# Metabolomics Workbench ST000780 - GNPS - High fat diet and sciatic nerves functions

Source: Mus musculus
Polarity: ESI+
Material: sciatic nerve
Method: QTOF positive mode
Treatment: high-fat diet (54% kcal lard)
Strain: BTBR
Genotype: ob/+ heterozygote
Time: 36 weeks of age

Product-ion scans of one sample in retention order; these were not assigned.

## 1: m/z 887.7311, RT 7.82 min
MZ 184.0744 INT 1
MZ 252.2676 INT 1
MZ 264.2696 INT 7
MZ 590.5855 INT 4
MZ 602.5862 INT 23
MZ 604.6036 INT 4
MZ 620.5961 INT 35
MZ 638.6048 INT 2
MZ 702.6414 INT 6
MZ 768.5186 INT 2
MZ 782.6472 INT 100
MZ 788.6132 INT 9
MZ 800.6567 INT 26
MZ 887.7265 INT 58

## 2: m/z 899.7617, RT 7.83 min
MZ 264.2683 INT 7
MZ 420.3148 INT 1
MZ 480.3333 INT 1
MZ 481.3423 INT 1
MZ 590.5862 INT 5
MZ 602.5859 INT 26
MZ 604.6020 INT 3
MZ 620.5961 INT 37
MZ 638.6041 INT 3
MZ 714.6495 INT 8
MZ 782.6487 INT 100
MZ 800.6592 INT 23
MZ 839.6109 INT 2
MZ 841.6554 INT 3
MZ 899.7636 INT 73

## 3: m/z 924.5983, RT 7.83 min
MZ 116.9686 INT 1
MZ 195.0361 INT 21
MZ 307.2994 INT 1
MZ 339.2888 INT 16
MZ 392.2923 INT 11
MZ 446.3305 INT 1
MZ 462.2975 INT 2
MZ 466.3185 INT 1
MZ 506.3622 INT 1
MZ 589.5569 INT 10
MZ 602.5829 INT 1
MZ 712.5612 INT 1
MZ 730.5721 INT 54
MZ 739.6571 INT 3
MZ 782.6342 INT 1
MZ 864.6243 INT 1
MZ 866.6606 INT 5
MZ 924.6000 INT 100

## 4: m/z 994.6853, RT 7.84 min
MZ 116.9684 INT 2
MZ 152.9886 INT 1
MZ 184.0747 INT 1
MZ 195.0358 INT 47
MZ 264.2659 INT 1
MZ 590.5737 INT 1
MZ 602.5858 INT 4
MZ 604.6138 INT 1
MZ 620.5966 INT 7
MZ 782.6503 INT 21
MZ 799.6276 INT 1
MZ 800.6666 INT 9
MZ 994.6863 INT 100

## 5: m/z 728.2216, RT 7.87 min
MZ 247.2410 INT 1
MZ 264.2697 INT 1
MZ 265.2522 INT 2
MZ 287.2752 INT 1
MZ 292.3011 INT 3
MZ 305.2859 INT 2
MZ 337.2765 INT 3
MZ 339.2889 INT 100
MZ 390.2745 INT 48
MZ 392.2920 INT 3
MZ 462.2970 INT 7
MZ 464.3159 INT 3
MZ 587.5350 INT 33
MZ 630.6050 INT 1
MZ 710.5807 INT 3
MZ 710.6207 INT 1
MZ 726.2223 INT 2

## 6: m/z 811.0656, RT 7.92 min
MZ 252.2687 INT 6
MZ 264.2683 INT 40
MZ 265.2715 INT 2
MZ 282.2796 INT 8
MZ 366.3726 INT 1
MZ 444.3322 INT 1
MZ 600.6071 INT 5
MZ 612.6062 INT 32
MZ 613.6110 INT 3
MZ 614.6215 INT 6
MZ 630.6155 INT 84
MZ 631.6224 INT 7
MZ 648.6278 INT 10
MZ 790.1276 INT 2
MZ 792.6658 INT 100
MZ 793.6707 INT 16

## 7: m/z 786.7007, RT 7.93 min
MZ 184.0738 INT 1
MZ 252.2675 INT 1
MZ 253.2708 INT 1
MZ 264.2687 INT 16
MZ 265.2720 INT 16
MZ 266.2754 INT 6
MZ 282.2781 INT 2
MZ 283.2825 INT 2
MZ 576.5973 INT 2
MZ 586.5913 INT 3
MZ 587.5946 INT 5
MZ 588.5981 INT 14
MZ 590.6102 INT 3
MZ 604.6002 INT 8
MZ 605.6048 INT 16
MZ 606.6078 INT 45
MZ 623.6158 INT 2
MZ 624.6177 INT 7
MZ 766.1925 INT 1
MZ 766.6525 INT 3
MZ 767.6564 INT 3
MZ 768.6584 INT 100

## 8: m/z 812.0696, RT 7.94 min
MZ 252.2686 INT 3
MZ 253.2711 INT 2
MZ 264.2691 INT 30
MZ 265.2726 INT 21
MZ 282.2798 INT 4
MZ 283.2826 INT 3
MZ 601.6091 INT 4
MZ 612.6056 INT 4
MZ 613.6112 INT 21
MZ 614.6182 INT 1
MZ 615.6263 INT 4
MZ 630.6180 INT 10
MZ 631.6207 INT 61
MZ 632.6249 INT 2
MZ 649.6305 INT 7
MZ 791.1356 INT 1
MZ 793.6717 INT 100
MZ 794.6753 INT 7

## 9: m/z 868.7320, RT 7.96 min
MZ 59.0629 INT 5
MZ 264.2682 INT 5
MZ 600.6042 INT 1
MZ 612.6080 INT 4
MZ 614.6225 INT 1
MZ 630.6169 INT 16
MZ 648.6270 INT 2
MZ 792.6695 INT 36
MZ 810.6793 INT 10
MZ 865.9477 INT 2
MZ 868.7310 INT 100

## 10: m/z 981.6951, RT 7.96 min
MZ 184.0733 INT 15
MZ 769.6535 INT 1
MZ 787.6682 INT 100
MZ 813.6840 INT 1
MZ 981.6957 INT 21

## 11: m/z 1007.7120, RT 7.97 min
MZ 184.0730 INT 13
MZ 795.6722 INT 1
MZ 813.6828 INT 100
MZ 1007.7091 INT 21

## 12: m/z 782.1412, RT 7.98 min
MZ 184.0714 INT 20
MZ 264.2729 INT 100
MZ 282.2766 INT 21
MZ 362.2755 INT 26
MZ 364.2644 INT 21
MZ 389.3139 INT 31
MZ 390.2743 INT 36
MZ 390.3137 INT 22
MZ 393.3343 INT 98
MZ 395.3336 INT 15
MZ 395.3541 INT 34
MZ 419.3530 INT 16
MZ 421.3191 INT 21
MZ 516.3410 INT 16
MZ 602.5782 INT 76
MZ 604.6078 INT 33
MZ 620.5972 INT 58
MZ 640.5892 INT 20
MZ 641.5847 INT 100
MZ 723.4844 INT 17
MZ 764.6439 INT 21
MZ 766.6516 INT 21

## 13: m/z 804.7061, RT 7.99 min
MZ 266.2845 INT 1
MZ 267.2888 INT 1
MZ 284.2941 INT 2
MZ 285.2982 INT 2
MZ 356.3539 INT 1
MZ 357.3568 INT 2
MZ 605.6074 INT 2
MZ 606.6091 INT 5
MZ 622.6130 INT 11
MZ 623.6163 INT 25
MZ 624.6193 INT 63
MZ 640.6231 INT 15
MZ 641.6269 INT 34
MZ 642.6294 INT 100
MZ 769.6664 INT 1
MZ 786.6756 INT 2

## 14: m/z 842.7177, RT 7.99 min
MZ 59.0630 INT 4
MZ 184.0735 INT 1
MZ 264.2668 INT 4
MZ 586.5921 INT 3
MZ 604.6027 INT 11
MZ 622.6148 INT 2
MZ 644.6274 INT 1
MZ 662.6380 INT 1
MZ 680.6448 INT 1
MZ 766.6559 INT 24
MZ 784.6684 INT 8
MZ 824.6881 INT 3
MZ 832.6719 INT 1
MZ 840.0168 INT 1
MZ 842.7172 INT 100

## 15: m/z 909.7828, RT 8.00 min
MZ 262.2533 INT 1
MZ 264.2691 INT 10
MZ 282.2852 INT 1
MZ 490.3570 INT 2
MZ 491.3536 INT 3
MZ 600.6111 INT 1
MZ 612.6096 INT 9
MZ 614.6238 INT 2
MZ 630.6169 INT 40
MZ 648.6237 INT 5
MZ 792.6697 INT 100
MZ 810.6818 INT 52
MZ 909.7845 INT 53

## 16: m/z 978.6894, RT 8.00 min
MZ 116.9690 INT 2
MZ 195.0362 INT 34
MZ 252.2752 INT 1
MZ 264.2687 INT 5
MZ 586.5891 INT 4
MZ 586.6456 INT 1
MZ 604.6035 INT 13
MZ 622.6137 INT 2
MZ 630.6122 INT 2
MZ 766.6553 INT 39
MZ 784.5918 INT 2
MZ 784.6663 INT 21
MZ 792.6718 INT 1
MZ 792.6951 INT 2
MZ 978.6904 INT 100

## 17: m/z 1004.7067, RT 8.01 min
MZ 116.9704 INT 2
MZ 195.0357 INT 27
MZ 264.2704 INT 3
MZ 392.2889 INT 1
MZ 612.6102 INT 3
MZ 614.6268 INT 1
MZ 630.6203 INT 18
MZ 648.6298 INT 2
MZ 751.5602 INT 1
MZ 792.6712 INT 43
MZ 810.5901 INT 1
MZ 810.6785 INT 19
MZ 1004.7078 INT 100

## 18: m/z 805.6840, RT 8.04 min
MZ 184.0741 INT 4
MZ 264.2708 INT 2
MZ 285.3024 INT 2
MZ 606.6077 INT 2
MZ 607.6122 INT 5
MZ 608.6210 INT 6
MZ 616.6048 INT 2
MZ 620.5669 INT 1
MZ 622.6163 INT 2
MZ 623.6166 INT 15
MZ 624.6186 INT 18
MZ 625.6221 INT 43
MZ 626.6339 INT 15
MZ 640.6271 INT 3
MZ 641.6243 INT 19
MZ 642.6276 INT 27
MZ 643.6310 INT 55
MZ 690.6444 INT 3
MZ 747.5940 INT 2
MZ 787.6774 INT 3
MZ 788.6855 INT 19
MZ 805.6743 INT 100

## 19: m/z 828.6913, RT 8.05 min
MZ 184.0739 INT 6
MZ 262.2534 INT 3
MZ 263.2576 INT 2
MZ 264.2700 INT 3
MZ 265.2723 INT 1
MZ 292.3003 INT 1
MZ 310.3117 INT 2
MZ 356.3531 INT 1
MZ 612.6056 INT 1
MZ 613.6108 INT 5
MZ 630.6164 INT 9
MZ 631.6201 INT 18
MZ 648.6274 INT 68
MZ 649.6301 INT 3
MZ 666.6378 INT 100
MZ 793.6721 INT 50
MZ 810.6735 INT 14
MZ 811.6828 INT 35
MZ 828.6843 INT 70

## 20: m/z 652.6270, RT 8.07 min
MZ 59.0628 INT 1
MZ 237.2241 INT 2
MZ 252.2680 INT 7
MZ 263.2386 INT 4
MZ 264.2702 INT 27
MZ 282.2814 INT 4
MZ 339.2935 INT 4
MZ 353.2700 INT 11
MZ 355.2863 INT 26
MZ 370.3686 INT 2
MZ 379.2851 INT 31
MZ 381.3012 INT 41
MZ 407.3186 INT 15
MZ 409.3293 INT 2
MZ 547.4703 INT 29
MZ 575.5036 INT 21
MZ 603.5342 INT 2
MZ 604.6040 INT 6
MZ 616.6071 INT 27
MZ 617.5504 INT 1
MZ 634.6147 INT 100
MZ 635.5284 INT 2

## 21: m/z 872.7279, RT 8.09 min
MZ 59.0632 INT 1
MZ 184.0736 INT 13
MZ 185.0761 INT 1
MZ 349.3501 INT 1
MZ 352.2862 INT 1
MZ 616.5963 INT 1
MZ 634.6147 INT 1
MZ 634.6412 INT 1
MZ 651.6432 INT 1
MZ 652.6518 INT 2
MZ 686.6016 INT 1
MZ 687.6281 INT 52
MZ 693.6585 INT 2
MZ 796.6658 INT 4
MZ 812.5432 INT 1
MZ 812.6704 INT 2
MZ 813.6878 INT 3
MZ 814.6884 INT 45
MZ 836.6684 INT 1
MZ 855.7053 INT 1
MZ 855.7436 INT 1
MZ 872.7228 INT 100

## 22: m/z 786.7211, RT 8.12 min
MZ 184.0726 INT 1
MZ 266.2840 INT 4
MZ 284.2945 INT 9
MZ 302.3051 INT 5
MZ 340.3568 INT 6
MZ 588.6053 INT 6
MZ 604.6754 INT 1
MZ 606.6136 INT 57
MZ 622.6287 INT 2
MZ 624.6237 INT 100
MZ 768.6638 INT 6

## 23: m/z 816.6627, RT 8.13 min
MZ 86.0974 INT 1
MZ 124.9995 INT 2
MZ 184.0727 INT 36
MZ 185.0754 INT 8
MZ 186.0768 INT 1
MZ 195.0350 INT 1
MZ 264.2681 INT 1
MZ 265.2713 INT 1
MZ 552.3987 INT 1
MZ 606.6094 INT 1
MZ 617.6006 INT 1
MZ 618.6073 INT 4
MZ 619.6199 INT 1
MZ 634.6111 INT 1
MZ 635.6138 INT 1
MZ 636.6229 INT 8
MZ 654.6375 INT 8
MZ 781.6709 INT 2
MZ 798.6703 INT 14
MZ 799.6826 INT 1
MZ 814.0543 INT 4
MZ 816.6578 INT 100

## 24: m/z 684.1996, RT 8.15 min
MZ 73.0482 INT 1
MZ 147.0661 INT 1
MZ 207.0322 INT 3
MZ 221.0843 INT 6
MZ 225.0457 INT 1
MZ 266.9977 INT 2
MZ 281.0501 INT 4
MZ 295.1027 INT 1
MZ 324.9885 INT 1
MZ 341.0179 INT 20
MZ 355.0709 INT 13
MZ 359.0245 INT 1
MZ 400.9825 INT 2
MZ 415.0324 INT 1
MZ 429.0870 INT 35
MZ 445.1148 INT 1
MZ 489.0560 INT 1
MZ 651.1272 INT 1
MZ 682.0179 INT 2
MZ 684.2003 INT 100

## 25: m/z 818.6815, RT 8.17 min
MZ 125.0002 INT 3
MZ 184.0736 INT 100
MZ 185.0764 INT 30
MZ 186.0784 INT 13
MZ 521.3864 INT 2
MZ 620.6243 INT 3
MZ 633.5752 INT 18
MZ 636.6269 INT 6
MZ 637.6309 INT 13
MZ 638.6334 INT 44
MZ 654.6368 INT 8
MZ 655.6405 INT 21
MZ 656.6446 INT 65
MZ 760.5829 INT 16
MZ 783.6629 INT 9
MZ 800.6782 INT 4
MZ 801.6769 INT 5
MZ 816.0267 INT 3

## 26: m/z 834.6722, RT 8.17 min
MZ 184.0724 INT 13
MZ 185.0770 INT 2
MZ 264.2698 INT 1
MZ 417.3373 INT 1
MZ 619.6169 INT 3
MZ 636.6249 INT 8
MZ 637.6306 INT 45
MZ 644.6254 INT 1
MZ 649.6063 INT 1
MZ 654.6377 INT 20
MZ 655.6390 INT 100
MZ 799.6711 INT 3
MZ 816.6902 INT 2
MZ 817.6904 INT 93

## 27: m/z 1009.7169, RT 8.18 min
MZ 184.0731 INT 12
MZ 661.6204 INT 1
MZ 813.0812 INT 1
MZ 814.6875 INT 3
MZ 815.6948 INT 100
MZ 816.6428 INT 2
MZ 817.6465 INT 1
MZ 1009.7193 INT 22

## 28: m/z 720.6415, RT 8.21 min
MZ 55.0567 INT 2
MZ 59.0633 INT 17
MZ 83.0875 INT 2
MZ 100.1133 INT 39
MZ 184.0739 INT 20
MZ 253.2509 INT 1
MZ 323.2232 INT 1
MZ 579.5303 INT 44
MZ 603.5927 INT 13
MZ 605.5509 INT 69
MZ 660.4796 INT 1
MZ 703.5138 INT 2
MZ 703.5493 INT 2
MZ 718.2457 INT 4
MZ 720.6431 INT 100

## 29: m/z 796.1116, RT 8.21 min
MZ 184.0703 INT 2
MZ 264.2671 INT 100
MZ 264.2931 INT 2
MZ 282.2884 INT 8
MZ 354.3645 INT 9
MZ 389.3080 INT 6
MZ 513.3582 INT 17
MZ 588.5973 INT 19
MZ 602.6259 INT 15
MZ 603.5219 INT 11
MZ 616.5942 INT 55
MZ 618.6145 INT 17
MZ 623.4957 INT 31
MZ 778.6511 INT 13
MZ 780.6490 INT 56

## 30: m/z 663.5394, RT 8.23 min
MZ 133.1016 INT 2
MZ 145.1002 INT 1
MZ 175.1484 INT 1
MZ 185.1327 INT 2
MZ 189.1624 INT 2
MZ 203.1803 INT 8
MZ 204.1828 INT 5
MZ 245.2269 INT 2
MZ 259.2429 INT 2
MZ 260.2455 INT 2
MZ 268.2719 INT 2
MZ 269.2267 INT 10
MZ 270.2299 INT 11
MZ 287.2374 INT 20
MZ 288.2406 INT 18
MZ 341.3057 INT 100
MZ 342.3083 INT 100
MZ 361.2731 INT 18
MZ 362.2777 INT 25
MZ 628.5341 INT 48
MZ 645.5432 INT 2
MZ 646.5477 INT 71
